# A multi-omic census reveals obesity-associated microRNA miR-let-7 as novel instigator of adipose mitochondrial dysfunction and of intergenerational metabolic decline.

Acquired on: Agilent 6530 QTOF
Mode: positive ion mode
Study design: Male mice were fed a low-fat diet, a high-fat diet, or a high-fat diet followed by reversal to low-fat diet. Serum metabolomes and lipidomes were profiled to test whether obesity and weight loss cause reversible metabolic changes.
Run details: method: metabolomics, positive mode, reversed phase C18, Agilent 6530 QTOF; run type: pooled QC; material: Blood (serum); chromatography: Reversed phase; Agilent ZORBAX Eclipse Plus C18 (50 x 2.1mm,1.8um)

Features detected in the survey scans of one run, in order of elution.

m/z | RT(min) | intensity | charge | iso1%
196.9957 | 2.37 | 4.3e2 | - | -
173.9575 | 2.37 | 4.2e2 | - | -
152.0266 | 2.37 | 1.2e3 | - | -
119.0881 | 2.37 | 7.0e2 | - | -
107.0884 | 2.37 | 5.2e2 | - | -
160.0747 | 2.38 | 1.8e3 | - | -
102.1272 | 2.38 | 8.3e2 | - | -
302.1592 | 2.38 | 6.6e2 | - | -
65.0184 | 2.38 | 5.4e2 | - | -
120.0157 | 2.38 | 4.7e2 | - | -
194.1167 | 2.38 | 1.3e3 | - | -
181.9885 | 2.38 | 9.5e2 | - | -
142.0548 | 2.38 | 9.3e2 | - | -
90.9781 | 2.38 | 6.5e2 | - | -
140.9872 | 2.38 | 6.4e2 | - | -
230.0990 | 2.39 | 1.4e3 | - | -
265.0206 | 2.39 | 5.0e2 | - | -
69.9939 | 2.39 | 4.4e2 | - | -
207.9849 | 2.39 | 1.2e3 | - | -
280.9941 | 2.39 | 5.3e2 | - | -
224.1277 | 2.40 | 1.5e3 | - | -
944.9931 | 2.40 | 1.0e3 | - | -
138.9659 | 2.40 | 7.5e2 | - | -
228.0829 | 2.40 | 4.8e2 | - | -
241.1535 | 2.40 | 1.6e3 | - | -
159.9677 | 2.40 | 1.2e3 | - | -
232.1263 | 2.40 | 4.7e2 | - | -
140.9620 | 2.41 | 8.9e2 | - | -
162.1079 | 2.41 | 8.6e2 | - | -
180.0851 | 2.41 | 5.7e2 | - | -
98.0789 | 2.41 | 9.4e2 | - | -
275.0981 | 2.41 | 4.6e2 | - | -
836.1649 | 2.41 | 3.4e2 | - | -
194.1193 | 2.42 | 1.4e3 | - | -
106.0491 | 2.42 | 5.7e2 | - | -
89.5840 | 2.42 | 4.0e2 | - | -
142.9610 | 2.43 | 1.5e3 | - | -
174.9544 | 2.43 | 1.4e3 | - | -
146.0742 | 2.43 | 1.2e3 | - | -
194.9787 | 2.43 | 9.3e2 | - | -
261.9920 | 2.43 | 4.6e2 | - | -
154.9682 | 2.45 | 1.7e3 | - | -
469.1066 | 2.45 | 1.5e3 | - | -
149.9873 | 2.45 | 1.0e3 | - | -
174.0367 | 2.45 | 4.9e2 | - | -
156.0434 | 2.45 | 1.7e3 | - | -
128.0692 | 2.45 | 1.3e3 | - | -
56.9425 | 2.45 | 7.5e2 | - | -
199.0275 | 2.45 | 6.6e2 | - | -
175.1206 | 2.45 | 6.0e2 | - | -
177.9581 | 2.45 | 4.5e2 | - | -
87.0447 | 2.46 | 1.3e3 | - | -
171.9910 | 2.46 | 7.8e2 | - | -
195.1201 | 2.46 | 6.3e2 | - | -
155.9766 | 2.46 | 5.9e2 | - | -
222.1094 | 2.46 | 4.1e2 | - | -
120.9554 | 2.46 | 3.2e2 | - | -
210.9769 | 2.46 | 3.1e2 | - | -
191.0492 | 2.50 | 9.4e2 | - | -
60.0503 | 2.50 | 6.3e2 | - | -
185.9912 | 2.50 | 5.5e2 | - | -
117.0535 | 2.50 | 5.2e2 | - | -
202.0254 | 2.50 | 4.8e2 | - | -
200.9965 | 2.52 | 6.5e2 | - | -
217.1019 | 2.52 | 6.0e2 | - | -
249.1411 | 2.56 | 1.3e3 | - | -
99.0416 | 2.56 | 5.7e2 | - | -
247.9442 | 2.56 | 4.1e2 | - | -
257.9677 | 2.57 | 1.1e3 | - | -
90.0075 | 2.57 | 1.1e3 | - | -
100.1569 | 2.57 | 7.8e2 | - | -
97.0262 | 2.57 | 3.0e2 | - | -
234.9495 | 2.57 | 9.8e2 | - | -
202.1066 | 2.57 | 8.8e2 | - | -
695.1472 | 2.57 | 8.1e2 | - | -
115.0674 | 2.57 | 6.8e2 | - | -
107.0879 | 2.57 | 5.9e2 | - | -
420.3208 | 2.57 | 3.7e2 | - | -
204.1214 | 2.58 | 8.1e2 | - | -
441.2981 | 2.58 | 7.2e2 | - | -
198.0922 | 2.58 | 4.4e2 | - | -
139.0487 | 2.58 | 3.9e2 | - | -
110.0107 | 2.58 | 1.9e3 | - | -
203.0512 | 2.58 | 1.4e3 | - | -
59.0609 | 2.58 | 1.1e3 | - | -
117.9328 | 2.58 | 6.5e2 | - | -
72.9854 | 2.58 | 5.3e2 | - | -
279.0066 | 2.58 | 4.2e2 | - | -
168.9163 | 2.58 | 3.2e2 | - | -
146.0701 | 2.59 | 1.0e3 | - | -
122.1418 | 2.59 | 8.2e2 | - | -
280.9915 | 2.59 | 6.2e2 | - | -
109.9441 | 2.59 | 5.5e2 | - | -
55.9344 | 2.59 | 4.3e2 | - | -
159.9663 | 2.59 | 1.3e3 | - | -
223.9907 | 2.59 | 1.2e3 | - | -
123.0559 | 2.59 | 9.2e2 | - | -
236.9381 | 2.59 | 9.1e2 | - | -
138.9657 | 2.59 | 8.4e2 | - | -
127.0376 | 2.59 | 7.5e2 | - | -
156.9743 | 2.59 | 7.4e2 | - | -
209.0917 | 2.59 | 6.6e2 | - | -
182.0880 | 2.60 | 7.7e2 | - | -
174.0321 | 2.60 | 5.2e2 | - | -
694.1390 | 2.61 | 1.7e3 | - | -
60.0471 | 2.61 | 1.2e3 | - | -
156.9687 | 2.61 | 6.7e2 | - | -
287.8932 | 2.61 | 5.9e2 | - | -
80.9443 | 2.61 | 4.0e2 | - | -
101.0787 | 2.61 | 1.3e3 | - | -
72.0809 | 2.61 | 8.8e2 | - | -
158.1071 | 2.61 | 6.7e2 | - | -
137.9635 | 2.61 | 4.7e2 | - | -
268.1017 | 2.61 | 4.0e2 | - | -
195.9937 | 2.65 | 1.7e3 | - | -
159.0646 | 2.65 | 1.5e3 | - | -
201.0042 | 2.65 | 1.2e3 | - | -
124.9623 | 2.65 | 3.9e2 | - | -
145.9522 | 2.65 | 3.9e2 | - | -
327.1882 | 2.66 | 1.8e3 | - | -
61.0653 | 2.66 | 1.8e3 | - | -
133.0565 | 2.66 | 1.4e3 | - | -
180.9905 | 2.66 | 1.4e3 | - | -
277.0262 | 2.66 | 1.3e3 | - | -
199.0825 | 2.66 | 1.0e3 | - | -
102.0893 | 2.66 | 9.9e2 | - | -
119.0888 | 2.66 | 7.1e2 | - | -
133.0970 | 2.66 | 6.7e2 | - | -
120.0190 | 2.66 | 6.5e2 | - | -
210.1125 | 2.66 | 5.9e2 | - | -
120.0663 | 2.66 | 5.6e2 | - | -
197.9999 | 2.66 | 1.2e3 | - | -
193.0963 | 2.66 | 1.0e3 | - | -
383.2014 | 2.66 | 8.1e2 | - | -
117.0565 | 2.66 | 7.3e2 | - | -
595.4111 | 2.66 | 5.7e2 | - | -
382.1956 | 2.66 | 5.1e2 | - | -
287.8880 | 2.66 | 4.8e2 | - | -
925.0065 | 2.66 | 4.8e2 | - | -
185.9826 | 2.68 | 6.2e2 | - | -
199.0276 | 2.68 | 6.0e2 | - | -
217.1060 | 2.68 | 5.9e2 | - | -
160.9639 | 2.68 | 5.6e2 | - | -
65.0182 | 2.68 | 5.3e2 | - | -
118.1752 | 2.68 | 5.1e2 | - | -
104.0101 | 2.68 | 4.4e2 | - | -
732.0950 | 2.68 | 2.7e2 | - | -
234.9551 | 2.69 | 6.7e2 | - | -
110.0585 | 2.69 | 6.5e2 | - | -
418.1185 | 2.69 | 1.1e3 | - | -
236.9422 | 2.69 | 6.9e2 | - | -
178.9941 | 2.69 | 4.8e2 | - | -
67.9345 | 2.69 | 4.3e2 | - | -
264.0809 | 2.69 | 3.8e2 | - | -
960.9793 | 2.69 | 3.8e2 | - | -
207.9877 | 2.70 | 9.7e2 | - | -
128.0668 | 2.70 | 7.1e2 | - | -
695.1392 | 2.70 | 7.0e2 | - | -
107.0882 | 2.70 | 4.5e2 | - | -
181.9858 | 2.71 | 1.2e3 | - | -
230.0988 | 2.71 | 1.0e3 | - | -
193.9279 | 2.71 | 9.7e2 | - | -
245.1499 | 2.71 | 7.2e2 | - | -
222.1035 | 2.71 | 4.1e2 | - | -
268.1075 | 2.71 | 3.7e2 | - | -
133.1022 | 2.71 | 6.9e2 | - | -
99.0435 | 2.71 | 4.5e2 | - | -
151.0336 | 2.72 | 1.7e3 | - | -
127.0427 | 2.72 | 1.0e3 | - | -
217.1035 | 2.72 | 5.2e2 | - | -
361.1294 | 2.72 | 4.5e2 | - | -
69.9949 | 2.72 | 4.3e2 | - | -
154.9677 | 2.72 | 1.8e3 | - | -
143.1310 | 2.72 | 8.1e2 | - | -
142.0893 | 2.72 | 6.9e2 | - | -
89.5839 | 2.72 | 4.5e2 | - | -
134.9962 | 2.72 | 4.1e2 | - | -
228.0813 | 2.72 | 3.9e2 | - | -
104.0100 | 2.72 | 3.7e2 | - | -
91.5047 | 2.73 | 1.1e3 | - | -
146.0716 | 2.73 | 8.6e2 | - | -
138.9662 | 2.73 | 8.0e2 | - | -
200.9957 | 2.73 | 6.6e2 | - | -
143.1637 | 2.73 | 4.7e2 | - | -
155.9699 | 2.73 | 4.1e2 | - | -
420.3192 | 2.73 | 3.6e2 | - | -
89.0072 | 2.73 | 8.0e2 | - | -
293.7063 | 2.73 | 7.6e2 | - | -
234.9474 | 2.73 | 6.4e2 | - | -
183.9882 | 2.74 | 1.3e3 | - | -
72.9367 | 2.74 | 1.1e3 | - | -
133.9264 | 2.74 | 6.4e2 | - | -
361.1405 | 2.74 | 3.4e2 | - | -
88.5089 | 2.74 | 8.4e2 | - | -
168.1160 | 2.74 | 5.8e2 | - | -
72.9866 | 2.74 | 5.5e2 | - | -
111.0130 | 2.74 | 5.2e2 | - | -
195.1214 | 2.74 | 5.1e2 | - | -
175.1170 | 2.74 | 5.0e2 | - | -
95.9725 | 2.74 | 4.3e2 | - | -
